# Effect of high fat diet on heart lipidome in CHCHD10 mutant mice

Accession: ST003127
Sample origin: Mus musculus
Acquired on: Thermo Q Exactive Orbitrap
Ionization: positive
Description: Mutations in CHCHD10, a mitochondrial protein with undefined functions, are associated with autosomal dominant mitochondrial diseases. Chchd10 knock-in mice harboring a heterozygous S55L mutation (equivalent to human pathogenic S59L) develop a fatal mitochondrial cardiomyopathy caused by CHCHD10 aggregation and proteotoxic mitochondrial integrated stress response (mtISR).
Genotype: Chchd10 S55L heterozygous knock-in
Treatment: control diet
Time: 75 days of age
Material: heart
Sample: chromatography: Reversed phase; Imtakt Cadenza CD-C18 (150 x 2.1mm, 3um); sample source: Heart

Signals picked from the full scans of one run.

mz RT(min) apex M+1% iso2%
1030.8778 23.75 2.5e5 80 -
990.8469 23.75 2.3e5 73 -
832.7378 23.77 2.5e6 52 -
811.6775 23.77 2.8e5 - -
570.4570 23.77 2.6e5 - -
758.2208 23.77 1.8e5 57 -
998.8144 23.79 1.7e6 75 -
858.7537 23.79 1.4e6 62 -
885.7721 23.79 6.0e5 - -
909.7712 23.79 5.2e5 - -
1038.8802 23.79 4.2e5 61 -
920.8238 23.79 3.3e5 70 -
908.7704 23.79 3.3e5 - -
894.8097 23.79 2.7e5 59 -
1013.8697 23.79 2.1e5 - -
965.8354 23.81 3.1e5 - -
973.8032 23.83 3.2e6 - -
928.7426 23.83 7.8e5 - -
780.7786 23.83 3.7e5 49 -
977.7551 23.83 1.9e5 - -
1024.8290 23.85 4.1e5 79 -
736.7536 23.85 4.1e5 70 -
910.8578 23.85 3.9e5 72 -
773.6618 23.85 3.8e5 61 -
916.9766 23.85 2.3e5 89 -
526.2923 23.85 2.1e5 - -
799.6772 23.87 1.0e6 57 -
878.8144 23.87 6.6e5 64 -
833.8140 23.87 3.5e5 - -
841.6668 23.87 3.3e5 78 -
839.7872 23.87 2.2e5 - -
574.4905 23.87 2.2e5 - -
1016.8082 23.87 2.0e5 - -
707.6518 23.87 1.9e5 - -
825.6927 23.89 1.9e6 49 -
916.8307 23.89 1.3e6 62 -
890.8160 23.89 8.8e5 64 -
939.8174 23.89 4.1e5 - -
521.4556 23.89 3.3e5 - -
700.6271 23.89 2.7e5 - -
454.4975 23.89 2.7e5 - -
495.4401 23.89 2.7e5 - -
934.7841 23.89 2.5e5 - -
829.7267 23.89 2.2e5 - -
908.8274 23.89 1.9e5 - -
851.7087 23.91 3.2e6 58 19
904.8296 23.91 1.2e6 62 -
888.7980 23.91 1.1e6 54 -
858.8250 23.91 7.0e5 61 -
884.8420 23.91 5.9e5 58 -
852.7985 23.91 5.1e5 51 -
547.4715 23.91 4.4e5 - -
866.7351 23.91 4.4e5 - -
550.4905 23.91 2.9e5 - -
524.4751 23.91 2.9e5 - -
956.8617 23.93 3.2e6 62 24
982.8780 23.93 2.7e6 70 -
768.6646 23.93 2.6e6 57 18
942.8459 23.93 2.1e6 64 -
930.8460 23.93 1.8e6 59 22
940.8323 23.93 1.5e6 72 -
919.7140 23.93 1.1e6 63 -
893.5828 23.93 1.1e6 45 -
928.8329 23.93 9.7e5 60 -
954.8457 23.93 8.0e5 64 -
867.6818 23.93 7.4e5 51 -
910.7831 23.93 5.7e5 71 -
881.7585 23.93 4.1e5 68 -
962.6997 23.93 3.9e5 48 -
1068.8410 23.93 3.3e5 57 -
1042.8280 23.93 3.1e5 79 -
906.7487 23.93 3.1e5 - -
988.7163 23.93 2.6e5 - -
1037.8689 23.93 2.6e5 - -
468.3892 23.93 2.4e5 - -
978.7581 23.93 2.0e5 - -
914.8171 23.95 1.6e6 78 -
968.8632 23.95 1.6e6 67 -
893.6983 23.95 1.5e6 57 20
855.7420 23.95 4.8e5 87 -
389.3449 23.95 2.0e5 - -
927.7395 23.97 1.4e6 - -
578.6226 23.97 9.1e5 57 -
876.7847 23.97 7.9e5 - -
953.7546 23.97 7.9e5 65 -
969.7301 23.97 3.0e5 48 -
936.6874 23.97 2.0e5 - -
1006.8781 23.99 6.5e5 68 -
964.8302 23.99 4.6e5 - -
943.7158 23.99 3.9e5 58 -
993.8649 23.99 3.3e5 - -
496.4204 23.99 1.9e5 - -
979.7710 24.01 3.5e5 - -
1032.8924 24.01 3.3e5 78 -
815.7818 24.03 1.0e6 66 15
409.3822 24.03 3.5e5 35 -
1018.8776 24.03 2.2e5 82 -
839.7079 24.05 4.8e5 74 -
992.8621 24.05 4.3e5 - -
1034.9071 24.05 3.3e5 81 -
614.4830 24.05 2.0e5 - -
708.6647 24.05 1.9e5 - -
886.7849 24.07 3.1e6 68 -
955.7677 24.07 8.2e5 - -
966.8470 24.07 6.2e5 64 -
813.6927 24.07 6.1e5 29 -
787.6760 24.07 4.7e5 54 -
865.7266 24.07 3.3e5 - -
537.4876 24.07 3.0e5 41 -
1020.8953 24.07 2.5e5 - -
891.7419 24.07 2.3e5 40 -
959.0228 24.07 2.2e5 - -
1031.0826 24.07 2.0e5 - -
929.7542 24.09 2.3e6 55 22
912.8012 24.09 1.1e6 74 -
1008.8913 24.09 8.5e5 82 -
994.8771 24.09 5.6e5 73 -
945.7296 24.09 5.0e5 66 -
956.8086 24.09 4.6e5 87 -
1027.8491 24.09 3.8e5 - -
734.5678 24.09 2.6e5 - -
802.6957 24.09 2.4e5 - -
1000.8290 24.11 2.3e6 69 -
904.7760 24.11 8.9e5 - -
930.7928 24.11 6.9e5 - -
438.3785 24.11 2.8e5 - -
850.7277 24.15 3.2e6 59 20
919.7287 24.15 8.3e5 - -
813.7751 24.15 5.0e5 - -
856.8084 24.17 3.6e6 - -
885.8593 24.17 3.2e6 87 34
857.8256 24.17 2.5e6 57 -
569.5403 24.17 1.2e6 - -
827.7857 24.17 1.1e6 - -
870.8266 24.17 7.7e5 - -
860.8402 24.17 6.7e5 - -
676.9988 24.17 4.4e5 - -
967.8783 24.17 4.0e5 - -
549.4872 24.19 1.5e6 36 -
912.8799 24.19 1.0e6 - -
855.8098 24.19 9.7e5 - -
898.8710 24.19 6.4e5 - -
881.7800 24.19 6.4e5 - -
999.8550 24.19 6.3e5 - -
857.7589 24.19 5.6e5 - -
970.8787 24.21 3.1e6 61 -
921.7300 24.21 1.9e6 69 -
930.8478 24.21 1.9e6 63 -
391.2840 24.21 1.2e6 - -
907.8486 24.21 1.0e6 - -
867.8200 24.21 2.4e5 - -
984.8935 24.23 3.8e6 68 27
944.8620 24.23 3.7e6 91 -
932.8617 24.23 3.5e6 57 25
906.7905 24.23 3.3e6 69 -
575.5029 24.23 3.0e6 36 -
916.8306 24.23 2.7e6 57 -
918.8463 24.23 2.7e6 66 -
895.7138 24.23 2.3e6 60 24
942.8481 24.23 1.9e6 54 -
833.7459 24.23 1.1e6 - -
880.8313 24.23 6.4e5 82 -
801.6927 24.23 5.8e5 57 -
859.8341 24.23 5.8e5 - -
858.7602 24.23 5.0e5 - -
1002.8445 24.25 1.7e6 - -
932.8059 24.25 1.5e6 78 -
891.8175 24.25 1.2e6 86 -
869.6989 24.25 1.1e6 58 -
883.7723 24.25 8.8e5 71 -
964.7174 24.25 7.5e5 - -
552.5060 24.25 5.2e5 - -
664.9452 24.25 4.5e5 - -
827.7086 24.27 1.5e6 61 -
938.8144 24.27 6.2e5 - -
1038.8779 24.27 4.7e5 - -
1012.8617 24.27 3.6e5 - -
843.8125 24.27 3.1e5 - -
468.5134 24.29 4.2e5 - -
1028.8618 24.29 4.0e5 - -
981.7862 24.29 3.1e5 - -
769.5557 24.29 2.9e5 - -
938.7014 24.29 2.5e5 - -
843.6818 24.29 2.4e5 - -
1003.8495 24.31 1.4e6 - -
984.8380 24.31 2.9e5 - -
678.0004 24.31 2.4e5 - -
792.7057 24.31 2.3e5 - -
628.5369 24.31 1.9e5 - -
606.6538 24.33 1.2e6 46 -
958.8219 24.33 9.3e5 72 -
698.2541 24.33 2.0e5 - -
867.7397 24.35 5.7e5 57 -
994.8761 24.35 3.1e5 73 -
919.7716 24.35 2.6e5 - -
804.7427 24.35 2.5e5 - -
614.4828 24.35 2.2e5 - -
914.8155 24.37 2.8e6 66 -
997.8971 24.37 4.1e5 - -
454.4978 24.37 3.2e5 - -
